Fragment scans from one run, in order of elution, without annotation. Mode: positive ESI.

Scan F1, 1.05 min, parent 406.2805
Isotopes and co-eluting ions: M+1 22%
>50%: 129.0181	185.0808
15-50%: 101.0095	115.1333	121.0583	137.8608	153.1428	158.8447	331.1248

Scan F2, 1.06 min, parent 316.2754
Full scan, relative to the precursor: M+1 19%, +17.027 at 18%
>50%: 245.2005	316.2749
4-15%: 53.9085	179.1698	271.7429

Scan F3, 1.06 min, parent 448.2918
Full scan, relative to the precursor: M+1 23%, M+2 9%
>50%: 129.0184	177.0921	185.0814	194.0968	289.1446	327.3923	433.1288
15-50%: 62.9178	116.1168

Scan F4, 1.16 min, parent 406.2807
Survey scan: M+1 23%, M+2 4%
>50%: 129.0180	185.0809
15-50%: 52.6151	58.2571	68.4944	108.8166

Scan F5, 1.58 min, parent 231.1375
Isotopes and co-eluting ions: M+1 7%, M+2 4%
>50%: 60.0810	91.9974
15-50%: 85.8819

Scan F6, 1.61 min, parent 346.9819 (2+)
>50%: 142.9383	164.9204	184.9853
4-15%: 51.5357	52.2640	53.8816	61.4941	61.5116	62.5929	74.8880	105.2978	172.4155	262.8879	272.0004

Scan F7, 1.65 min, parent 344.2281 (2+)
>50%: 89.0596	133.0855
4-15%: 53.9126	59.1438	61.6900	71.1337	87.2819	91.9919	126.6661	132.9559	148.7820	177.1118	184.9848	218.4943	327.2009

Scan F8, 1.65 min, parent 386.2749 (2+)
>50%: 89.0595
15-50%: 59.0493	87.0439	103.0751	133.0855	147.1008
4-15%: 62.3354	70.9204	75.1875	86.9171	101.6584	126.8637	141.4014	174.1772	321.3247

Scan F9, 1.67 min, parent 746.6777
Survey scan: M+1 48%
>50%: 384.3256
15-50%: 401.3527
4-15%: 91.9914	105.0697	131.0843	131.9225	169.9034	355.2972	484.7167	595.4880	665.6047	687.6375

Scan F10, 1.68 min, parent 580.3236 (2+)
>50%: 99.0803	193.1432
15-50%: 81.0695	87.0290	92.2230	102.0054	114.6369	117.0907	129.4997	232.2574	346.9788	401.1669	445.7250	457.3592	459.2091

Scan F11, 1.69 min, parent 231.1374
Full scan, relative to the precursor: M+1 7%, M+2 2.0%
>50%: 77.8965	88.9468	161.9720	161.9867	171.0573

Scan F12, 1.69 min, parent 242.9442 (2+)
>50%: 80.9478	142.9384
15-50%: 164.9203	184.9853
4-15%: 60.2568	61.8816	64.9450	98.3466	103.1944	111.8510	139.2430	173.1220	226.1792	245.0586

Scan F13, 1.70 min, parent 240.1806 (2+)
>50%: 59.0493	103.0752
4-15%: 89.0596	147.1015	195.1217	223.1537

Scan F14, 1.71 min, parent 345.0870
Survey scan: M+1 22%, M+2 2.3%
>50%: 345.0863
<4%: 301.0971

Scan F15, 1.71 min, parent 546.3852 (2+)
>50%: 89.0596	133.0857
15-50%: 87.0444	91.9917	100.0946	103.0753	133.0649	147.1017	191.1267	460.7584	523.9496	740.3889
4-15%: 97.0000	107.0063	174.5099	177.1104	179.6704	597.2662

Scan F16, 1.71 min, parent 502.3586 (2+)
>50%: 89.0595
15-50%: 87.0439	101.0595	103.0751	133.0855	147.1013
4-15%: 102.3398	103.2681	104.6472	127.8506	136.5047	161.1163	161.1423	215.1393	222.2531	294.9620	355.3976	697.5230

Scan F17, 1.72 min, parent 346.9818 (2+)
>50%: 142.9386	164.9203	184.9853
4-15%: 105.2928	195.2417	262.8873

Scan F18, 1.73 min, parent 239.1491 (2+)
>50%: 89.0595
15-50%: 116.9678	133.0857
4-15%: 83.3014	88.3790	91.9915	124.6937	150.7212	157.1698	189.0807	239.1478

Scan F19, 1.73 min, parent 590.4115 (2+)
>50%: 89.0596	133.0860
15-50%: 101.0593	103.0751	118.9947	131.0710	147.1012	215.4027	444.5449	538.3683	542.5214	857.8083
4-15%: 103.3172	115.2535

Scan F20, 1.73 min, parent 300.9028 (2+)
>50%: 80.9478	142.9384	184.9858
15-50%: 89.0596	164.9203
4-15%: 50.3525	60.4147	68.0580	76.2107	77.8120	91.9984	99.6366	133.0853	168.6541	200.9651	210.4958	251.7862

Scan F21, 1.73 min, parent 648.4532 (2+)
>50%: 103.0751	133.0858
15-50%: 104.4426	147.1012	174.6368	177.5226	235.2732	258.7185	304.2909	443.3550	697.8312	1040.4192

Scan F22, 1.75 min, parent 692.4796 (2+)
>50%: 103.0751	133.0857
15-50%: 101.0596	147.1019	168.8764	263.7278	402.7092	423.5380	466.4015	493.3124

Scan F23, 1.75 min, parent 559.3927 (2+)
>50%: 89.0595	133.0857
15-50%: 87.0439	101.0597	103.0754
4-15%: 97.3738	117.0911	129.0906	131.1069	138.0962	145.1217	147.1013	177.1120	191.1270	259.2980

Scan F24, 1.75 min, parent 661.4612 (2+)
>50%: 59.0493	89.0596
15-50%: 87.0439	101.0597	103.0752	133.0861	147.1015
4-15%: 57.0699	73.0283	85.0648	87.0802	101.0960	145.1220	177.1118	189.1494	191.1270	215.4728	437.3705

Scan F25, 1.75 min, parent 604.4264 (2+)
>50%: 89.0596	133.0858
15-50%: 87.0440	101.0595	103.0752	147.1010	191.1272
4-15%: 95.3105	124.9270	145.0861	162.2635	173.9588	177.1120	333.7979	334.4973	356.2842	1087.2787	1117.8663

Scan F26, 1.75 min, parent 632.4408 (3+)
>50%: 133.0860	147.1012
15-50%: 139.8393	145.1216	156.9668	177.1122	191.1279	267.2060	317.2881	355.7991	530.4929	793.2875	929.5740
4-15%: 131.0698	148.2734	153.1723

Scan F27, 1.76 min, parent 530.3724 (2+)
>50%: 89.0595	133.0856
15-50%: 87.0440	101.0596	103.0752	147.1014	191.1274
4-15%: 92.4968	101.0959	115.0753	117.0910	145.1214	161.1165	177.1116	205.1427	236.4092	354.9941	472.0167

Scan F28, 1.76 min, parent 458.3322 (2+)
>50%: 89.0596	103.0752
15-50%: 87.0438	101.0594	133.0860	147.1014
4-15%: 73.0283	115.0754	117.0907	145.0856	161.1172	191.1267	205.1422	205.2354	261.1093	535.4962	692.1989	769.0099

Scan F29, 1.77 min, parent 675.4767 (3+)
>50%: 145.1220	147.1012	177.1115	191.1273	205.1433
15-50%: 149.6210	156.4242	159.1377	175.1323	189.1485	215.9541	313.6194	436.8305	487.0464	505.3723	567.9106	1089.1061	1429.5659

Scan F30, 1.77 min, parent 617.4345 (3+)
>50%: 133.0857
15-50%: 145.1218	147.1010	177.1117	191.1283	205.1431
4-15%: 129.0903	145.0863	159.1370	173.1165	249.1687	313.8798	372.7927	386.5247	498.7500	562.1882	733.8561	1131.2638

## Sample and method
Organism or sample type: Homo sapiens
Mass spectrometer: Thermo Q Exactive Orbitrap
Genotype: wild type
Treatment: 13C3 serine tracer
Strain: A549
Material: lung cancer cells
Method: reversed phase C30, positive mode
Time: 24 hours
Title: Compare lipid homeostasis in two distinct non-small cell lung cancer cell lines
